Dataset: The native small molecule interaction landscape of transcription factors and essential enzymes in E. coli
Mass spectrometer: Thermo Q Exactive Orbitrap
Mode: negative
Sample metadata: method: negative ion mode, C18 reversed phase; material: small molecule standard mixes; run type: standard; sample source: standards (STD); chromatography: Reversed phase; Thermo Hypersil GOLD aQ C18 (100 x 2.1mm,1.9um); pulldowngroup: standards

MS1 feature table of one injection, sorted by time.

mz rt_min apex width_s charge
160.975 0.59 1.8e5 29 -
354.908 0.59 1.4e5 10 -
454.820 0.59 1.2e5 10 -
159.978 0.59 1.2e5 27 -
368.914 0.59 1.2e5 8 -
172.867 0.59 1.2e5 13 -
180.065 0.61 1.5e6 4 -
252.945 0.61 8.6e5 10 -
310.024 0.61 5.7e5 4 -
382.903 0.61 4.6e5 10 -
280.940 0.61 4.5e5 25 -
338.918 0.61 3.6e5 15 -
410.898 0.61 2.3e5 10 -
414.875 0.61 2.1e5 9 -
364.892 0.61 1.9e5 10 -
340.919 0.61 1.8e5 9 -
170.870 0.61 1.8e5 11 -
380.865 0.61 1.4e5 7 -
478.873 0.61 1.3e5 9 -
266.993 0.62 9.6e5 4 1
396.951 0.62 7.8e5 4 -
232.997 0.62 7.6e5 5 -
191.013 0.62 6.3e5 6 -
362.955 0.62 5.8e5 4 -
271.015 0.62 4.3e5 5 -
380.973 0.62 3.0e5 4 -
526.908 0.62 2.2e5 4 -
299.010 0.62 1.9e5 5 -
492.913 0.62 1.3e5 4 -
219.008 0.64 1.9e6 6 1
259.013 0.64 3.6e5 8 -
503.983 0.64 3.0e5 4 -
352.082 0.64 2.1e5 4 -
388.971 0.64 1.9e5 7 -
649.918 0.64 1.5e5 4 -
260.045 0.66 8.0e6 5 1
390.003 0.66 2.2e6 4 1
345.134 0.66 1.6e6 4 -
218.061 0.66 1.5e6 4 -
246.056 0.66 1.4e6 4 -
244.067 0.66 8.4e5 5 1
374.025 0.66 6.6e5 4 1
475.091 0.66 5.7e5 3 -
519.960 0.66 5.6e5 4 1
413.121 0.66 4.4e5 4 -
276.017 0.66 4.2e5 4 -
283.163 0.66 4.2e5 4 -
371.113 0.66 3.3e5 5 -
318.087 0.66 3.2e5 4 -
405.975 0.66 3.0e5 5 -
263.035 0.66 2.8e5 7 -
587.948 0.66 2.5e5 4 -
264.066 0.66 2.5e5 3 -
190.065 0.66 2.4e5 5 -
543.079 0.66 2.4e5 3 -
240.993 0.66 2.3e5 12 -
264.038 0.66 2.1e5 5 -
250.016 0.66 1.7e5 5 -
344.102 0.66 1.7e5 4 -
366.029 0.66 1.5e5 4 -
495.987 0.66 1.5e5 4 -
338.035 0.66 1.4e5 6 -
236.071 0.66 1.3e5 5 -
501.071 0.66 1.2e5 5 -
535.933 0.66 1.2e5 4 -
198.074 0.67 1.4e6 4 1
328.032 0.67 8.4e5 4 1
457.990 0.67 5.5e5 4 1
396.019 0.67 3.4e5 4 -
525.977 0.67 2.5e5 5 -
442.012 0.67 1.5e5 4 -
439.100 0.67 1.5e5 5 -
655.935 0.67 1.3e5 4 -
309.143 0.67 1.3e5 3 -
464.007 0.67 1.3e5 4 -
197.042 0.67 1.2e5 5 -
242.943 0.69 1.1e6 7 1
372.901 0.69 5.0e5 9 -
440.888 0.69 4.3e5 5 -
224.053 0.69 3.3e5 6 -
570.846 0.69 2.7e5 7 -
310.931 0.69 2.6e5 5 -
354.012 0.69 2.5e5 7 -
226.965 0.69 2.4e5 6 1
508.876 0.69 2.0e5 4 -
378.918 0.69 1.6e5 4 -
432.880 0.69 1.5e5 9 -
486.881 0.69 1.4e5 12 1
422.884 0.69 1.3e5 15 -
356.923 0.69 1.3e5 10 -
421.999 0.69 1.2e5 3 -
320.933 0.69 1.2e5 10 -
502.859 0.71 4.1e5 12 1
483.970 0.71 1.6e5 6 -
200.964 0.71 1.4e5 26 -
313.120 0.71 1.3e5 3 -
290.001 0.72 2.8e6 5 1
419.959 0.72 6.7e5 5 1
228.030 0.72 6.0e5 5 1
160.043 0.72 5.3e5 5 -
